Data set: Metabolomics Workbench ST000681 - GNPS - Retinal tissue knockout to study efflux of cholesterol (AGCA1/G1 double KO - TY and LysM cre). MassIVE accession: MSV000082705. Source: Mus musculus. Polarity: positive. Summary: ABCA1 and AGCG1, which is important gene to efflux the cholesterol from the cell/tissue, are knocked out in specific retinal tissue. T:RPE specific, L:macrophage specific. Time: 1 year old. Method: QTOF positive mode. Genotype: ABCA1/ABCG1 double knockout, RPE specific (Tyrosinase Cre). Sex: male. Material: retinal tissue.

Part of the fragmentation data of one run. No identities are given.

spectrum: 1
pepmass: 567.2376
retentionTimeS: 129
peaks:
  59.061: 41
  119.086: 282
  133.064: 100
  263.127: 77
  307.119: 43
  397.201: 89
  411.184: 73
  531.275: 999
  567.239: 80

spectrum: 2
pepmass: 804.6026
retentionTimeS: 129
peaks:
  133.086: 57
  177.111: 29
  263.127: 22
  397.190: 29
  411.181: 45
  531.275: 644
  567.238: 90
  591.359: 119
  627.341: 81
  804.606: 999

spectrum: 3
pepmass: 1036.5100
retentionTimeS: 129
peaks:
  119.085: 34
  397.199: 60
  411.180: 32
  531.274: 999
  548.300: 503
  591.357: 36
  804.607: 293
  1036.513: 344

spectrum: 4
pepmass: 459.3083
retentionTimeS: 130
peaks:
  386.399: 999
  430.376: 42
  430.425: 705
  459.307: 326

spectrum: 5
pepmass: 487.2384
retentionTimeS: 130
peaks:
  151.051: 45
  217.097: 129
  235.108: 288
  281.070: 194
  333.245: 47
  386.398: 999
  430.423: 741
  459.199: 70
  459.305: 577
  487.237: 801

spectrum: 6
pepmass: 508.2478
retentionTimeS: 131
peaks:
  151.051: 64
  217.097: 174
  235.107: 288
  281.069: 225
  321.029: 33
  322.031: 46
  323.035: 47
  377.089: 37
  378.096: 123
  379.094: 176
  386.397: 720
  430.377: 55
  430.424: 482
  434.163: 44
  435.162: 160
  459.196: 44
  459.310: 357
  487.190: 36
  487.235: 999
  487.359: 619
  491.222: 404
  508.246: 100

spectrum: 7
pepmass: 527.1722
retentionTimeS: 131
peaks:
  184.073: 187
  198.089: 173
  327.292: 32
  378.095: 52
  379.100: 70
  386.399: 114
  430.424: 92
  435.157: 56
  459.301: 62
  487.233: 176
  487.365: 116
  491.224: 122
  510.188: 227
  524.369: 999
  527.171: 303

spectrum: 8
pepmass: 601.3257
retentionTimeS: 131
peaks:
  71.061: 325
  184.074: 80
  198.089: 87
  345.208: 36
  379.094: 68
  386.400: 89
  430.417: 106
  435.154: 60
  454.135: 39
  459.313: 59
  471.120: 33
  487.239: 169
  487.360: 128
  491.223: 115
  509.187: 37
  510.187: 445
  524.370: 999
  527.173: 376
  527.233: 42
  527.416: 37
  601.326: 742

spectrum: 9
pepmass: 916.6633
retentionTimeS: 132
peaks:
  386.399: 880
  503.304: 182
  672.522: 50
  716.552: 999
  916.669: 93

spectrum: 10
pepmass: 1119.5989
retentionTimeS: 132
peaks:
  386.399: 467
  589.326: 999
  716.551: 241
  916.666: 61
  1119.595: 92

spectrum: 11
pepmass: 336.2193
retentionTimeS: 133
peaks:
  151.096: 111
  295.194: 206
  313.205: 999
  316.249: 90
  331.217: 557
  333.109: 31
  333.148: 96
  333.196: 58
  333.214: 31
  333.237: 93
  333.285: 42
  333.331: 46

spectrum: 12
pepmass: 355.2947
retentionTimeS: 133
peaks:
  151.096: 673
  295.195: 156
  313.204: 999
  331.217: 489
  333.298: 430
  350.327: 240

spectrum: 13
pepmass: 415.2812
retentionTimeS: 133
peaks:
  119.085: 137
  295.194: 121
  313.204: 570
  331.214: 302
  355.213: 229
  355.280: 162
  373.234: 84
  399.309: 999
  401.266: 599
  401.312: 104
  415.282: 531

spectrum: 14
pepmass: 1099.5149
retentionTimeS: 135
peaks:
  415.253: 237
  569.228: 192
  628.502: 999
  1099.510: 35

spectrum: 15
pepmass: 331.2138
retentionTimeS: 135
peaks:
  235.146: 47
  274.274: 51
  301.142: 999
  301.212: 853
  331.212: 102

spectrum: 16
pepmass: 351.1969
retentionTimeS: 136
peaks:
  89.060: 85
  133.085: 38
  149.025: 34
  151.096: 480
  152.100: 207
  220.124: 67
  235.145: 53
  274.274: 35
  301.141: 999
  301.211: 679
  314.150: 39
  328.178: 44
  331.144: 92
  331.213: 159
  331.312: 46
  334.302: 137

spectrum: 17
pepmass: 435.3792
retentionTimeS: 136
peaks:
  59.063: 122
  151.095: 157
  152.098: 62
  157.095: 34
  183.038: 31
  229.003: 72
  301.142: 595
  301.215: 574
  331.155: 67
  331.213: 197
  334.304: 140
  351.099: 55
  351.175: 34
  351.229: 155
  351.325: 78
  351.341: 64
  354.314: 72
  371.166: 75
  371.199: 169
  371.257: 999
  371.358: 35
  377.211: 40
  435.379: 163

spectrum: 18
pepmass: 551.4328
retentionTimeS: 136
peaks:
  59.064: 60
  119.086: 325
  120.087: 156
  229.007: 84
  237.169: 63
  295.194: 205
  300.259: 57
  301.140: 637
  301.213: 578
  313.205: 859
  331.150: 102
  331.215: 709
  334.303: 236
  351.194: 62
  351.225: 159
  351.261: 74
  354.295: 84
  371.163: 72
  371.199: 188
  371.254: 826
  418.217: 61
  435.166: 119
  435.227: 76
  435.259: 123
  435.327: 417
  435.383: 109
  534.287: 329
  551.437: 999

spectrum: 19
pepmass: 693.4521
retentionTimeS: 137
peaks:
  355.281: 31
  573.346: 37
  573.416: 415
  584.475: 128
  591.424: 65
  633.456: 999
  651.436: 76
  693.457: 472

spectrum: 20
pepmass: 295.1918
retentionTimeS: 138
peaks:
  56.966: 290
  133.060: 155
  133.069: 74
  133.105: 173
  145.101: 114
  147.113: 181
  161.098: 239
  173.038: 111
  175.146: 77
  189.125: 134
  191.180: 72
  204.103: 149
  221.117: 116
  221.131: 77
  222.117: 97
  242.996: 81
  278.186: 98
  285.128: 278
  285.162: 99
  285.178: 127
  285.233: 720
  285.288: 286
  289.095: 88
  289.138: 354
  289.182: 310
  289.223: 177
  289.254: 466
  295.194: 999

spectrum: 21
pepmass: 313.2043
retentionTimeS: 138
peaks:
  59.061: 39
  91.055: 440
  149.022: 764
  155.109: 32
  205.083: 160
  235.221: 40
  294.203: 55
  295.101: 42
  295.114: 35
  295.196: 80
  295.228: 39
  295.275: 41
  310.260: 30
  311.210: 35
  311.255: 999
  311.288: 51
  313.205: 743

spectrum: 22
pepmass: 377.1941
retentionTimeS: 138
peaks:
  149.024: 459
  149.133: 31
  205.088: 121
  221.122: 35
  295.111: 32
  295.195: 165
  295.264: 38
  311.185: 43
  311.256: 607
  313.141: 64
  313.158: 41
  313.206: 999
  313.257: 34
  317.190: 43
  327.219: 45
  331.217: 607
  336.223: 61
  354.237: 75
  377.199: 188

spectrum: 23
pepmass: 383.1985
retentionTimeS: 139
peaks:
  83.049: 27
  119.085: 92
  147.081: 25
  147.116: 32
  149.023: 38
  159.019: 14
  195.041: 14
  205.085: 19
  211.049: 20
  292.979: 15
  295.189: 25
  297.067: 13
  301.142: 100
  301.214: 59
  311.255: 160
  313.149: 40
  313.206: 358
  313.268: 15
  317.179: 15
  319.240: 13
  323.179: 18
  327.134: 22
  331.218: 190
  336.228: 15
  354.234: 17
  377.197: 81
  377.296: 161
  383.199: 999

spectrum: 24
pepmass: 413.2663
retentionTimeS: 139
peaks:
  301.142: 109
  301.213: 71
  311.256: 81
  313.205: 224
  331.213: 117
  377.214: 47
  377.274: 44
  377.304: 54
  383.198: 999
  383.331: 253
  413.270: 202

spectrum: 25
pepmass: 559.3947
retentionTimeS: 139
peaks:
  341.304: 33
  487.278: 421
  492.347: 535
  546.355: 999

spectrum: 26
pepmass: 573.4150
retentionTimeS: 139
peaks:
  487.281: 353
  492.344: 485
  546.353: 999
  559.282: 37
  559.409: 84
  573.420: 100

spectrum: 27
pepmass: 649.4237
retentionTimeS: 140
peaks:
  487.275: 154
  492.348: 190
  546.351: 398
  546.412: 74
  573.343: 38
  573.421: 81
  605.360: 45
  605.404: 999
  649.429: 630

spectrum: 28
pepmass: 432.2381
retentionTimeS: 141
peaks:
  119.085: 404
  135.080: 182
  149.023: 139
  281.139: 44
  301.141: 85
  317.120: 39
  342.374: 999
  378.324: 43
  391.289: 64
  395.232: 100
  395.284: 46
  395.321: 50
  415.215: 257
  432.243: 41

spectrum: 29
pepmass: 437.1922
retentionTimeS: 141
peaks:
  119.085: 73
  135.081: 143
  149.022: 66
  279.159: 50
  281.142: 67
  297.070: 62
  301.139: 65
  301.203: 39
  313.205: 72
  331.212: 53
  333.276: 31
  342.376: 999
  377.133: 40
  377.198: 116
  391.287: 112
  391.321: 61
  395.130: 37
  395.219: 143
  395.272: 41
  395.297: 52
  395.321: 45
  395.380: 45
  415.211: 610
  432.244: 98
  432.266: 39
  432.287: 42
  432.340: 32
  437.196: 558

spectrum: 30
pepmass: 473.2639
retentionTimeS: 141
peaks:
  59.062: 656
  135.077: 35
  279.164: 64
  281.144: 57
  297.065: 82
  301.141: 72
  313.218: 68
  331.209: 45
  341.314: 38
  342.374: 999
  355.237: 39
  377.174: 37
  377.195: 65
  391.283: 140
  395.137: 68
  395.220: 62
  395.243: 51
  395.314: 53
  415.210: 405
  415.272: 47
  419.352: 39
  432.229: 83
  432.258: 107
  437.193: 915
  437.286: 40
  437.325: 138
  437.366: 135
  473.267: 886

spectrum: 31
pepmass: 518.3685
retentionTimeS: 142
peaks:
  159.065: 594
  245.140: 73
  297.061: 63
  301.145: 103
  313.200: 107
  331.218: 54
  342.374: 848
  377.127: 66
  377.196: 121
  381.301: 347
  391.281: 82
  395.135: 112
  395.205: 80
  415.212: 481
  432.351: 62
  437.194: 799
  437.239: 52
  437.313: 81
  437.345: 65
  437.369: 52
  441.319: 109
  473.263: 999
  473.340: 163
  473.399: 64
  483.368: 58
  501.203: 73
  501.329: 56
  518.365: 743

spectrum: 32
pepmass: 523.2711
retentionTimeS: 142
peaks:
  59.063: 489
  159.064: 346
  245.139: 42
  301.149: 63
  313.276: 43
  335.181: 56
  342.375: 441
  377.194: 71
  381.300: 409
  391.279: 58
  395.137: 63
  395.212: 63
  415.214: 258
  433.155: 109
  437.191: 399
  437.327: 93
  437.362: 66
  441.322: 73
  463.308: 63
  473.269: 560
  473.350: 50
  473.441: 50
  483.370: 104
  501.322: 60
  518.263: 64
  518.357: 609
  518.432: 44
  523.272: 999

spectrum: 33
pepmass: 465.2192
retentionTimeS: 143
peaks:
  149.022: 999
  220.126: 30
  235.147: 198
  237.164: 35
  331.146: 131
  395.260: 62
  412.171: 34
  412.292: 135

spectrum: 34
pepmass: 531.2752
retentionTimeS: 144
peaks:
  119.085: 262
  133.064: 61
  184.073: 278
  397.200: 38
  496.420: 46
  506.358: 122
  524.373: 999
  531.276: 414

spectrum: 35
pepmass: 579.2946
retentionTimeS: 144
peaks:
  133.085: 56
  177.112: 48
  301.140: 397
  327.201: 460
  523.421: 99
  540.448: 999
  579.287: 95

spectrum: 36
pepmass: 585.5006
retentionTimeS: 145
peaks:
  59.063: 32
  89.059: 48
  133.085: 204
  134.088: 54
  177.111: 114
  178.114: 34
  219.174: 155
  220.178: 172
  221.181: 76
  301.142: 784
  327.203: 254
  371.228: 355
  372.229: 481
  523.424: 70
  540.446: 999
  568.452: 153
  579.283: 218
  579.339: 83
  579.383: 37
  579.440: 35
  579.536: 36

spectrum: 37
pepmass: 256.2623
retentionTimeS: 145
peaks:
  57.078: 114
  59.045: 54
  59.059: 18
  84.086: 21
  88.074: 29
  89.061: 37
  95.083: 15
  102.090: 31
  105.033: 44
  111.047: 8
  116.104: 50
  122.079: 9
  123.045: 9
  127.046: 9
  127.087: 218
  129.144: 18
  131.078: 36
  131.958: 13
  133.086: 67
  133.105: 18
  163.073: 140
  163.082: 74
  239.123: 36
  256.263: 999

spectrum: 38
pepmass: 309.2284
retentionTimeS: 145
peaks:
  59.052: 53
  59.061: 33
  117.093: 46
  127.085: 48
  155.082: 53
  163.078: 166
  172.984: 37
  239.137: 36
  256.188: 105
  256.264: 999
  309.224: 203

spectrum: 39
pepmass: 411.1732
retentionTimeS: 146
peaks:
  59.062: 91
  121.063: 95
  133.063: 91
  159.108: 109
  199.114: 77
  210.182: 37
  215.135: 28
  239.122: 30
  239.142: 30
  239.189: 40
  256.265: 512
  279.085: 27
  279.098: 147
  309.201: 34
  309.232: 158
  337.092: 23
  337.105: 53
  337.169: 65
  337.217: 515
  337.260: 201
  337.308: 141
  366.239: 110
  366.270: 580
  366.312: 18
  393.295: 51
  393.341: 38
  411.170: 999

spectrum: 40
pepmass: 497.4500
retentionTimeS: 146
peaks:
  89.060: 115
  133.086: 281
  134.089: 77
  177.110: 141
  178.115: 60
  235.146: 37
  239.146: 32
  283.175: 748
  284.179: 632
  310.312: 75
  331.145: 38
  341.305: 802
  411.175: 93
  421.272: 61
  464.314: 252
  480.398: 327
  482.324: 999

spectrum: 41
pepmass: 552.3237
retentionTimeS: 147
peaks:
  88.113: 48
  497.427: 117
  498.429: 63
  501.372: 723
  517.352: 428
  545.401: 999
  552.326: 92

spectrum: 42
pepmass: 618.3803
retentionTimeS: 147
peaks:
  88.112: 75
  219.174: 999
  220.177: 693
  371.232: 61
  567.454: 40
  583.386: 272
  584.388: 797
  584.475: 278
  618.379: 151

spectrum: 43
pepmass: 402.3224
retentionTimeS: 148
peaks:
  88.114: 156
  123.120: 127
  131.079: 52
  135.121: 67
  141.098: 95
  145.105: 55
  173.117: 58
  175.131: 106
  179.100: 61
  179.189: 77
  231.160: 183
  298.275: 148
  301.138: 159
  322.207: 82
  339.233: 232
  340.216: 95
  340.239: 116
  342.294: 166
  353.306: 65
  365.257: 153
  367.321: 345
  382.232: 179
  382.250: 168
  382.287: 485
  382.311: 90
  382.322: 134
  385.339: 146
  402.324: 999

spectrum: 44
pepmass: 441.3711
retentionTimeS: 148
peaks:
  59.063: 109
  298.267: 52
  311.296: 671
  321.207: 166
  322.221: 62
  339.223: 456
  340.237: 88
  342.302: 48
  347.247: 105
  363.233: 66
  363.305: 132
  367.290: 70
  381.246: 109
  382.230: 62
  382.251: 76
  382.283: 191
  385.328: 98
  395.348: 43
  402.190: 95
  402.323: 404
  402.391: 126
  413.185: 105
  413.262: 44
  413.372: 70
  430.205: 45
  430.258: 99
  430.299: 54
  430.391: 999

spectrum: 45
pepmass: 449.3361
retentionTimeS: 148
peaks:
  59.063: 491
  311.292: 690
  321.205: 152
  339.222: 999
  340.230: 96
  349.322: 97
  357.240: 197
  381.232: 248
  381.264: 106
  382.198: 102
  382.238: 127
  382.290: 123
  382.320: 102
  385.335: 134
  402.321: 361
  402.345: 115
  402.392: 91
  430.315: 121
  430.336: 88
  430.363: 86
  430.390: 968
  430.427: 218
  441.254: 82
  441.285: 150
  441.317: 244
  441.343: 82
  441.375: 82
  449.334: 274

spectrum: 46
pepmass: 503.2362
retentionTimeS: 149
peaks:
  133.086: 96
  177.110: 62
  195.122: 46
  239.149: 999
  377.085: 55
  435.365: 481
  452.395: 983
  503.233: 43

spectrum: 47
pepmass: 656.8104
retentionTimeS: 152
peaks:
  337.024: 77
  338.027: 46
  393.086: 81
  394.090: 68
  469.115: 43
  470.119: 57
  525.180: 147
  526.184: 341
  581.243: 295
  582.246: 999
  583.249: 86
  584.250: 63
  637.306: 344
  638.310: 697
  639.311: 236
  640.315: 228
  654.330: 59

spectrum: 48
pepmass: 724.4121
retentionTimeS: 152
peaks:
  88.113: 178
  659.287: 196
  675.262: 297
  724.409: 999

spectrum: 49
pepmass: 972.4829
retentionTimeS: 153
peaks:
  581.242: 125
  637.305: 999
  638.312: 251
  654.331: 435
  655.337: 92
  724.412: 84
  738.422: 79
  972.482: 167

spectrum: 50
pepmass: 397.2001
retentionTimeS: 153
peaks:
  117.071: 33
  119.086: 594
  128.073: 35
  133.066: 93
  135.083: 83
  143.088: 36
  145.100: 56
  155.090: 43
  159.115: 45
  185.133: 65
  211.151: 74
  263.136: 75
  267.156: 42
  267.216: 294
  301.152: 121
  365.321: 39
  383.179: 33
  383.201: 40
  383.221: 40
  383.298: 59
  383.332: 999
  397.201: 413

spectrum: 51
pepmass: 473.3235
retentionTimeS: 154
peaks:
  195.122: 136
  391.342: 192
  408.370: 142
  413.326: 999
  473.327: 242
